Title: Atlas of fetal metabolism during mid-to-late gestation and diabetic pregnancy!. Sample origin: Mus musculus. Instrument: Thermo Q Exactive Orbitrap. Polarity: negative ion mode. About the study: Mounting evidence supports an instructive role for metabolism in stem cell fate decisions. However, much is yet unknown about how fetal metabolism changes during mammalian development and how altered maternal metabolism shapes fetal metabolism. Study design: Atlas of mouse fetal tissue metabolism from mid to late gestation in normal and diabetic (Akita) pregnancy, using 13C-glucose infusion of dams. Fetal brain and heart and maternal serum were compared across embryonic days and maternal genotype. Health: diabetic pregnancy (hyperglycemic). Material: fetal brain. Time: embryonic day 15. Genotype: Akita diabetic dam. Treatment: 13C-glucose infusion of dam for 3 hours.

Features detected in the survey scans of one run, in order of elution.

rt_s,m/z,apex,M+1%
347,165.0747,4.6e4,-
347,154.9452,2.8e4,-
347,127.9969,2.5e4,-
347,297.0439,2.4e4,-
347,272.0167,1.6e4,-
347,194.9890,1.5e4,-
347,220.9343,1.4e4,-
350,149.0434,2.0e5,-
350,115.0016,9.0e4,-
350,114.0491,6.6e4,-
350,140.9842,5.8e4,-
350,196.0266,5.8e4,-
350,218.0286,5.0e4,-
350,240.0526,4.3e4,-
350,258.9189,3.7e4,-
350,347.0229,3.1e4,-
350,205.0808,2.3e4,-
350,179.0330,2.2e4,-
350,134.9710,2.2e4,-
350,400.0885,2.0e4,-
350,308.0553,1.7e4,-
350,341.0700,1.5e4,-
353,170.9948,2.1e5,-
353,131.0442,1.9e5,-
353,88.0385,1.9e5,-
353,187.1067,1.7e5,-
353,114.0669,1.5e5,-
353,222.0420,1.4e5,13
353,212.0212,1.4e5,-
353,293.9951,1.3e5,-
353,225.0532,9.2e4,-
353,236.0029,8.8e4,-
353,145.0597,7.2e4,-
353,228.9915,6.8e4,-
353,365.0333,6.7e4,-
353,305.0604,5.8e4,-
353,306.0813,4.4e4,-
353,177.0385,4.4e4,-
353,139.0050,4.3e4,-
353,264.1069,4.1e4,-
353,292.0452,3.9e4,-
353,154.0464,3.8e4,-
353,390.9784,2.6e4,-
353,232.0629,2.6e4,-
353,215.0542,2.5e4,-
353,323.0707,2.4e4,-
353,173.9556,2.2e4,-
353,288.0704,2.1e4,-
353,342.1313,2.1e4,-
353,188.0221,2.0e4,-
353,313.0018,1.9e4,-
353,112.0102,1.3e4,-
356,354.0804,1.2e5,-
356,166.0159,1.1e5,-
356,413.1332,9.3e4,-
356,184.0593,8.4e4,-
356,182.9336,8.3e4,-
356,381.0283,8.2e4,-
356,242.0390,8.1e4,-
356,135.0434,7.9e4,-
356,182.9946,5.6e4,-
356,277.0843,5.1e4,-
356,115.0510,4.7e4,-
356,401.0543,4.6e4,-
356,414.0681,3.6e4,-
356,481.1492,3.2e4,-
356,305.0093,3.1e4,-
356,242.1012,3.1e4,-
356,172.0446,2.8e4,-
356,336.8960,2.6e4,-
356,201.0857,2.6e4,-
356,253.0293,2.5e4,-
356,339.0912,2.5e4,-
356,406.8990,2.3e4,-
356,238.0287,2.3e4,-
356,170.0802,2.1e4,-
356,112.0384,2.1e4,-
356,369.1083,2.0e4,-
356,215.1017,2.0e4,-
356,260.1272,1.8e4,-
356,210.0420,1.7e4,-
356,151.0379,1.6e4,-
359,334.9890,2.1e5,-
359,372.0908,1.8e5,16
359,354.0292,1.7e5,-
359,116.9265,1.6e5,-
359,114.0673,1.4e5,-
359,114.0402,1.4e5,-
359,114.0500,1.2e5,-
359,252.1070,1.1e5,-
359,316.9784,1.1e5,-
359,348.0843,1.0e5,-
359,405.1012,7.8e4,-
359,594.2058,7.4e4,-
359,114.0575,5.5e4,-
359,399.0934,5.5e4,-
359,333.9926,5.5e4,-
359,114.0623,5.1e4,-
359,473.1172,4.8e4,-
359,361.1378,4.5e4,-
359,218.0203,4.4e4,-
359,317.1095,3.9e4,-
359,114.0594,3.8e4,-
359,114.0481,3.6e4,-
359,371.1067,3.2e4,-
359,229.0461,3.2e4,-
359,223.0703,3.1e4,-
359,163.0379,3.1e4,-
359,217.1171,3.1e4,-
359,602.2380,3.1e4,-
359,191.0438,2.9e4,-
359,333.0098,2.7e4,-
359,255.0167,2.6e4,-
359,392.0570,2.5e4,-
359,184.9850,2.4e4,-
359,377.1536,2.1e4,-
359,118.0207,2.0e4,-
359,308.0105,1.6e4,-
359,243.0853,1.6e4,-
362,132.0282,2.1e5,-
362,239.0016,2.0e5,-
362,138.0378,1.7e5,-
362,294.0856,1.0e5,-
362,308.9928,9.5e4,-
362,252.0639,8.4e4,-
362,167.0111,8.4e4,-
362,135.0320,8.2e4,-
362,369.0956,6.8e4,-
362,282.0823,6.0e4,-
362,238.0051,5.4e4,-
362,351.0714,4.2e4,-
362,132.0646,3.1e4,-
362,311.1131,3.1e4,-
362,335.0404,2.6e4,-
362,255.0343,2.5e4,-
362,378.1013,2.3e4,-
362,232.0919,2.0e4,-
362,207.0321,2.0e4,-
362,329.1217,1.9e4,-
366,139.0412,1.8e5,-
366,328.0578,1.4e5,22
366,211.0373,1.1e5,-
366,114.0661,7.0e4,-
366,159.0754,6.4e4,-
366,114.0214,3.5e4,-
366,338.0012,3.3e4,-
366,135.0156,3.1e4,-
366,162.0386,2.8e4,-
366,184.9304,2.5e4,-
366,324.0548,2.5e4,-
366,431.1669,2.0e4,-
366,86.0229,1.6e4,-
366,80.0099,1.5e4,-
369,363.1511,8.2e4,-
369,220.0805,7.2e4,-
369,356.0629,7.1e4,-
369,159.0390,5.8e4,-
369,339.1896,5.6e4,-
369,175.0704,5.5e4,-
369,325.0387,5.0e4,-
369,361.1225,4.5e4,-
369,160.0593,4.4e4,-
369,342.1168,4.3e4,-
369,135.0689,4.2e4,-
369,552.2552,3.9e4,-
369,290.0860,3.7e4,-
369,338.0525,3.7e4,-
369,183.0256,2.6e4,-
369,193.0333,2.5e4,-
369,264.0877,2.4e4,-
369,160.0230,2.0e4,-
369,216.0856,2.0e4,-
369,94.9688,2.0e4,-
369,168.0564,1.6e4,-
369,131.0694,1.5e4,-
372,245.1123,1.3e5,-
372,362.1000,7.5e4,-
372,355.0493,6.9e4,-
372,236.0755,5.9e4,-
372,502.2731,4.7e4,-
372,141.0648,3.8e4,-
372,120.0646,3.4e4,-
372,290.0661,2.8e4,-
372,224.9971,2.3e4,-
372,175.0228,2.2e4,-
372,182.9754,1.8e4,-
372,222.0617,1.6e4,-
375,141.0148,1.2e5,-
375,327.1570,9.3e4,-
375,365.1173,9.1e4,-
375,185.0047,8.7e4,-
375,347.1070,8.3e4,-
375,383.2007,7.5e4,-
375,90.9694,5.0e4,-
375,204.0858,4.0e4,-
375,135.0498,3.7e4,-
375,195.0729,3.5e4,-
375,191.0541,3.3e4,-
375,334.1958,2.9e4,-
375,238.0484,2.8e4,-
375,193.0698,2.2e4,-
375,154.0600,2.0e4,-
375,345.0649,2.0e4,-
375,304.0992,2.0e4,-
375,74.9920,1.7e4,-
375,350.1064,1.4e4,-
378,309.0441,2.2e5,-
378,135.0456,1.9e5,-
378,73.0277,1.7e5,-
378,99.0432,1.6e5,-
378,262.1277,1.5e5,-
378,135.0236,1.3e5,-
378,353.1540,1.1e5,-
378,160.0958,1.0e5,-
378,203.1017,8.5e4,-
378,182.9542,6.6e4,-
378,225.0359,6.2e4,-
378,544.3044,5.7e4,-
378,178.1065,5.5e4,-
378,356.1172,5.2e4,-
378,381.2213,4.2e4,-
378,184.9659,4.0e4,-
378,184.9869,2.8e4,-
378,161.0547,2.4e4,-
378,130.9291,1.2e4,-
381,137.0320,1.7e5,-
381,345.1012,1.3e5,-
381,326.0703,9.4e4,-
381,197.0201,8.5e4,-
381,227.1016,7.5e4,-
381,296.1328,5.2e4,-
381,293.0470,4.3e4,-
381,173.0801,4.2e4,-
381,157.0097,4.1e4,-
381,343.0855,2.9e4,-
381,372.1129,2.8e4,-
381,168.0162,2.4e4,-
381,97.0252,2.1e4,-
381,253.0909,1.9e4,-
381,352.1224,1.7e4,-
384,322.0799,1.3e5,-
384,335.0477,1.1e5,-
384,278.0544,9.0e4,-
384,406.1453,3.8e4,-
384,267.0233,3.2e4,-
384,437.0668,3.2e4,-
384,331.0508,2.8e4,-
384,178.8131,1.7e4,-
384,293.0669,1.6e4,-
384,230.9843,1.5e4,-
387,80.9150,2.1e5,-
387,78.9170,1.8e5,-
387,146.0802,1.5e5,-
387,142.9151,8.6e4,-
387,140.9172,8.5e4,-
387,367.1025,8.0e4,-
387,353.0869,7.0e4,-
387,182.9540,6.5e4,-
387,252.9334,5.6e4,-
387,252.0527,3.8e4,-
387,413.0685,3.5e4,-
387,94.9910,2.5e4,-
387,298.0214,2.3e4,-
387,366.1061,2.3e4,-
387,455.0771,2.3e4,-
387,166.0206,2.2e4,-
387,332.1228,2.2e4,-
387,456.1275,2.2e4,-
387,346.1151,2.2e4,-
387,284.1231,2.0e4,-
390,359.0455,1.2e5,-
390,307.0648,1.1e5,-
390,174.0386,9.1e4,-
390,272.0525,8.9e4,-
390,218.0410,7.2e4,-
390,254.9312,5.9e4,-
390,192.9863,5.5e4,-
390,271.9580,5.2e4,-
390,269.9600,5.0e4,-
390,333.0664,4.9e4,-
390,377.0561,4.5e4,-
390,283.0279,4.4e4,-
390,302.9996,4.0e4,-
390,282.1174,3.9e4,-
390,224.0107,3.2e4,-
390,246.9453,3.0e4,-
390,220.0378,2.4e4,-
394,134.8926,8.7e4,-
394,357.0647,7.2e4,-
394,132.8658,7.0e4,-
394,96.9786,5.7e4,-
394,379.0660,4.2e4,-
394,257.8172,4.1e4,-
394,96.9771,4.0e4,-
394,134.8629,3.7e4,-
394,254.8801,3.4e4,-
394,96.9711,3.1e4,-
394,96.9646,3.1e4,-
394,342.0718,3.0e4,-
394,211.0815,3.0e4,-
394,252.8822,3.0e4,-
394,281.0492,2.5e4,-
394,226.9364,2.3e4,-
394,361.0044,2.1e4,-
397,92.9261,1.3e5,-
397,94.9232,9.3e4,-
397,201.7999,7.4e4,-
397,347.1004,6.9e4,-
397,214.9946,5.8e4,-
397,227.0061,5.4e4,-
397,196.0628,5.1e4,-
397,226.9827,4.9e4,-
397,304.0136,4.9e4,-
397,96.9573,4.6e4,-
397,180.9890,4.6e4,-
397,386.1278,4.3e4,-
397,159.5403,4.2e4,-
397,306.0107,3.4e4,-
397,305.0428,3.1e4,-
397,218.9388,2.6e4,-
397,330.0583,2.3e4,-
397,96.9705,1.9e4,-
400,253.1014,2.1e5,-
400,572.0754,1.1e5,-
400,317.1065,9.5e4,-
400,332.0148,9.1e4,-
400,330.0170,8.9e4,-
400,355.1026,8.6e4,-
400,308.0492,8.3e4,-
400,324.0958,8.3e4,-
400,338.0599,6.5e4,-
400,362.0249,5.7e4,-
400,289.0775,5.4e4,-
400,206.1011,5.3e4,-
400,132.0556,5.2e4,-
400,360.0274,3.7e4,-
400,337.0389,2.3e4,-
403,290.0862,2.0e5,-
403,369.1180,1.7e5,-
403,144.0043,1.5e5,-
403,160.0594,1.4e5,-
403,370.1373,1.4e5,-
403,381.0815,1.3e5,-
403,442.1172,1.2e5,-
403,285.0434,1.1e5,-
403,373.0959,1.1e5,-
403,326.0622,1.0e5,-
403,210.9295,9.6e4,-
403,472.1270,8.8e4,-
403,220.0561,8.1e4,-
403,381.0284,7.7e4,-
403,299.9904,6.8e4,-
403,292.0881,6.6e4,-
403,432.1692,6.5e4,-
403,283.1118,6.3e4,-
403,294.9912,6.2e4,-
403,176.0544,6.2e4,-
403,316.0779,6.2e4,-
403,132.0645,5.8e4,-
403,288.9908,5.1e4,-
403,380.0853,4.3e4,-
403,284.0469,3.6e4,-
403,332.0729,3.5e4,-
403,239.0283,3.4e4,-
403,358.1232,3.0e4,-
403,184.9326,2.7e4,-
403,348.0843,2.6e4,-
403,269.0133,2.4e4,-
407,161.0070,2.2e5,-
407,187.0898,2.0e5,-
407,170.9948,1.6e5,-
407,192.0493,1.5e5,-
407,195.0380,1.4e5,-
407,118.0348,1.3e5,-
407,225.0634,1.2e5,-
407,446.1482,9.6e4,-
407,178.0045,9.6e4,-
407,185.0104,8.7e4,-
407,363.0199,7.6e4,-
407,377.1535,7.3e4,-
407,244.0655,7.1e4,-
407,399.1283,7.1e4,-
407,182.9706,6.9e4,-
407,321.0467,6.3e4,-
407,244.0210,6.3e4,-
407,418.1087,6.0e4,-
407,195.0351,5.8e4,-
407,214.0469,5.7e4,-
407,245.0051,5.3e4,-
407,184.0798,4.9e4,-
407,290.9887,4.6e4,-
407,217.0128,4.6e4,-
407,263.0865,4.4e4,-
407,88.0021,3.8e4,-
407,344.0725,3.7e4,-
407,203.0515,3.5e4,-
407,286.9099,3.3e4,-
407,179.0173,2.8e4,-
407,171.0754,2.6e4,-
407,396.0923,2.5e4,-
